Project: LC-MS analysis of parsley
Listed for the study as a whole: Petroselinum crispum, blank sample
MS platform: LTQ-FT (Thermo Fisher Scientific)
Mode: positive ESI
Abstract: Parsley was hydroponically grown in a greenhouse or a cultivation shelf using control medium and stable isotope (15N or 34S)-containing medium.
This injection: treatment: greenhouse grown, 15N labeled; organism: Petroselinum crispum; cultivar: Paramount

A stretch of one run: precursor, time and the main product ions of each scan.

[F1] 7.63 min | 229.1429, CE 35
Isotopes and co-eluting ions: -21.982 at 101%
- ABUNDANT [above 25% of base peak]: 187.995; 211.038
- LESS ABUNDANT [5-25%]: 129.005; 146.909; 182.865; 186.969; 193.006; 201.139
- LOW ABUNDANCE [below 5%]: 83.066; 168.936; 172.975

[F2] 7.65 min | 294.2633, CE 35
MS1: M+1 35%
- ABUNDANT [above 25% of base peak]: 248.966
- LOW ABUNDANCE [below 5%]: 253.013; 275.920

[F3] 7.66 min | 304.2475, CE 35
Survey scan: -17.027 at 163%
- ABUNDANT [above 25% of base peak]: 262.774; 263.823; 286.085; 286.949
- LESS ABUNDANT [5-25%]: 199.091; 203.172; 224.935; 244.232; 258.092; 258.989; 276.982; 280.817; 281.764
- LOW ABUNDANCE [below 5%]: 183.008; 233.994; 292.045

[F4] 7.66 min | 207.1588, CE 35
- ABUNDANT [above 25% of base peak]: 132.934; 145.045; 150.978; 189.105
- LESS ABUNDANT [5-25%]: 89.004; 111.002; 129.024; 146.863
- LOW ABUNDANCE [below 5%]: 82.960; 160.943; 176.154; 179.218

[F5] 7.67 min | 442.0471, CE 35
- ABUNDANT [above 25% of base peak]: 343.984; 386.154; 400.742; 401.453; 418.959; 423.716
- LESS ABUNDANT [5-25%]: 197.037; 201.107; 220.978; 283.206; 342.096; 365.060; 367.745; 395.342; 397.779

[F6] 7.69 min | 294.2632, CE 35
- ABUNDANT [above 25% of base peak]: 249.134
- LOW ABUNDANCE [below 5%]: 252.913; 276.007

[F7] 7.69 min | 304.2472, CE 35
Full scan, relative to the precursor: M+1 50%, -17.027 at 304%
- ABUNDANT [above 25% of base peak]: 257.977; 262.897; 286.162; 286.859
- LESS ABUNDANT [5-25%]: 199.101; 203.077; 242.084; 243.763; 259.084; 260.035; 264.017; 276.221; 280.763; 292.142
- LOW ABUNDANCE [below 5%]: 261.110; 277.145; 283.340; 295.271

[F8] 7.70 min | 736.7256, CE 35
- ABUNDANT [above 25% of base peak]: 661.766

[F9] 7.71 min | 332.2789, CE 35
- ABUNDANT [above 25% of base peak]: 291.007; 304.057; 313.672
- LESS ABUNDANT [5-25%]: 249.903; 256.224; 268.861; 289.059; 290.324; 305.174; 314.717
- LOW ABUNDANCE [below 5%]: 172.879; 187.954; 219.147; 219.995; 241.160; 245.971; 247.225; 292.075; 308.776; 323.401

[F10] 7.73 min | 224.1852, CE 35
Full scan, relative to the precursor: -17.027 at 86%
- ABUNDANT [above 25% of base peak]: 182.878; 207.061
- LESS ABUNDANT [5-25%]: 178.027; 206.127; 208.079
- LOW ABUNDANCE [below 5%]: 200.858

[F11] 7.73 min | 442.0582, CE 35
- ABUNDANT [above 25% of base peak]: 217.006; 271.197; 335.308; 370.124; 395.911; 401.179; 423.670
- LESS ABUNDANT [5-25%]: 156.879; 299.850; 315.177; 326.265; 379.063; 383.461; 398.894; 419.436; 424.860; 440.126

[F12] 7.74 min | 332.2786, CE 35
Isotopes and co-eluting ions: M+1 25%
- ABUNDANT [above 25% of base peak]: 253.925; 287.238; 290.883; 313.789
- LESS ABUNDANT [5-25%]: 174.965; 246.063; 269.090; 272.840; 285.334; 288.070; 290.096; 291.744; 294.247; 297.166; 303.852; 315.100
- LOW ABUNDANCE [below 5%]: 191.084; 206.034; 251.138; 278.870; 318.260

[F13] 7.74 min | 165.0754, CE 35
- ABUNDANT [above 25% of base peak]: 128.969; 146.991
- LESS ABUNDANT [5-25%]: 68.972
- LOW ABUNDANCE [below 5%]: 98.979; 110.997

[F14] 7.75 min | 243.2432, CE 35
- ABUNDANT [above 25% of base peak]: 198.246; 202.010; 225.181
- LESS ABUNDANT [5-25%]: 141.961; 152.933; 158.899; 183.070; 187.163; 197.121; 201.259; 213.025; 215.065
- LOW ABUNDANCE [below 5%]: 111.045; 115.059; 145.081; 164.875; 167.215; 199.108; 226.105

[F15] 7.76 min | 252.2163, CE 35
- ABUNDANT [above 25% of base peak]: 207.163
- LESS ABUNDANT [5-25%]: 150.958; 211.021; 234.095
- LOW ABUNDANCE [below 5%]: 235.046

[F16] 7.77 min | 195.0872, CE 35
- ABUNDANT [above 25% of base peak]: 137.976
- LESS ABUNDANT [5-25%]: 88.971; 133.074; 177.124
- LOW ABUNDANCE [below 5%]: 162.991; 167.125

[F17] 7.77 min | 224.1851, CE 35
- ABUNDANT [above 25% of base peak]: 182.888; 206.956
- LESS ABUNDANT [5-25%]: 177.989; 208.043
- LOW ABUNDANCE [below 5%]: 164.980

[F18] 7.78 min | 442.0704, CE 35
- ABUNDANT [above 25% of base peak]: 260.300; 315.223; 367.956; 379.005; 383.150; 400.986; 407.403; 421.670; 423.921
- LESS ABUNDANT [5-25%]: 220.040; 265.078; 314.108; 319.141; 326.307; 344.192; 357.796; 368.900; 396.171; 397.263; 400.330; 403.755; 405.312; 406.325; 424.668

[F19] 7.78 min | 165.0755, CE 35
- ABUNDANT [above 25% of base peak]: 129.010; 147.000
- LESS ABUNDANT [5-25%]: 68.901
- LOW ABUNDANCE [below 5%]: 110.920

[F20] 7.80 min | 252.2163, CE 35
- ABUNDANT [above 25% of base peak]: 207.106; 233.921
- LESS ABUNDANT [5-25%]: 151.040; 211.083; 224.098; 234.951
- LOW ABUNDANCE [below 5%]: 189.182; 196.020

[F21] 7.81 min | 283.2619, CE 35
- ABUNDANT [above 25% of base peak]: 236.986; 247.187; 265.205
- LESS ABUNDANT [5-25%]: 89.105; 95.072; 109.016; 121.096; 133.027; 134.978; 149.076; 151.114; 154.971; 157.084; 163.208; 171.022; 176.958; 213.166; 241.104; 241.946; 267.014; 273.708
- LOW ABUNDANCE [below 5%]: 93.003; 106.924; 137.032; 165.088; 169.112; 185.048; 195.243; 223.108; 239.113; 255.056; 268.256; 283.260

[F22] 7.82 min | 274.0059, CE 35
- ABUNDANT [above 25% of base peak]: 161.079; 163.111; 215.000; 228.017; 229.205; 230.164; 232.890; 256.103
- LESS ABUNDANT [5-25%]: 81.903; 102.042; 107.143; 120.963; 135.127; 137.105; 143.139; 147.875; 154.193; 168.996; 176.914; 178.167; 185.962; 191.039; 191.954; 195.191; 201.089; 202.990; 207.153; 209.853; 214.247; 215.784; 217.079; 219.073; 232.092; 251.004; 257.104
- LOW ABUNDANCE [below 5%]: 244.160

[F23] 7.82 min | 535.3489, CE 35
- ABUNDANT [above 25% of base peak]: 281.135; 519.364
- LESS ABUNDANT [5-25%]: 267.082; 284.295; 488.755; 514.428
- LOW ABUNDANCE [below 5%]: 265.142; 283.155; 313.189; 516.716

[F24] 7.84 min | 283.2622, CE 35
- ABUNDANT [above 25% of base peak]: 237.002; 241.862; 247.293; 265.212
- LESS ABUNDANT [5-25%]: 80.947; 88.945; 94.915; 108.992; 120.957; 132.983; 135.036; 149.053; 163.039; 169.211; 177.104; 191.223; 195.229; 200.944; 212.843; 225.083; 241.135; 253.188; 254.745; 266.842
- LOW ABUNDANCE [below 5%]: 97.001; 137.026; 151.139; 153.120; 171.018; 173.002; 181.230; 185.173; 205.194; 229.041; 268.243

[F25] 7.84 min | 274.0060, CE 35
- ABUNDANT [above 25% of base peak]: 228.013; 232.893; 245.947; 255.157; 256.149
- LESS ABUNDANT [5-25%]: 120.924; 126.982; 141.963; 149.164; 152.127; 160.797; 164.001; 172.178; 175.211; 177.055; 201.225; 203.205; 209.870; 213.087; 214.894; 216.039; 225.948; 229.233; 241.977; 245.292
- LOW ABUNDANCE [below 5%]: 214.079; 226.908

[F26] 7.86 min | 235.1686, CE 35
- ABUNDANT [above 25% of base peak]: 179.135; 193.957; 217.014
- LESS ABUNDANT [5-25%]: 122.916; 188.977; 193.048
- LOW ABUNDANCE [below 5%]: 175.065; 207.184

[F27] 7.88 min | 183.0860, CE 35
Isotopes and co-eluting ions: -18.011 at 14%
- ABUNDANT [above 25% of base peak]: 141.961; 165.040
- LESS ABUNDANT [5-25%]: 147.018
- LOW ABUNDANCE [below 5%]: 128.988

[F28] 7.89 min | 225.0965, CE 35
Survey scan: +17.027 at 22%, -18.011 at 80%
- ABUNDANT [above 25% of base peak]: 183.992; 206.973; 208.100
- LESS ABUNDANT [5-25%]: 100.058; 104.964; 136.904; 146.986; 160.965; 164.950; 167.069; 168.970; 179.132; 181.116; 183.022; 189.125; 197.225; 209.001
- LOW ABUNDANCE [below 5%]: 109.055; 110.967; 122.868; 126.982; 130.916; 149.059; 155.032; 193.010

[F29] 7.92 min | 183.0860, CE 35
- ABUNDANT [above 25% of base peak]: 141.919; 164.937
- LESS ABUNDANT [5-25%]: 146.971
- LOW ABUNDANCE [below 5%]: 123.057; 129.023

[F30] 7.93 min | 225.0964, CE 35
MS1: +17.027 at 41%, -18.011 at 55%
- ABUNDANT [above 25% of base peak]: 184.020; 207.087
- LESS ABUNDANT [5-25%]: 104.950; 147.031; 165.062; 178.946; 188.954; 197.115; 208.130; 209.044
- LOW ABUNDANCE [below 5%]: 108.981; 123.017; 137.079; 151.133; 162.886; 167.055; 169.051; 204.099
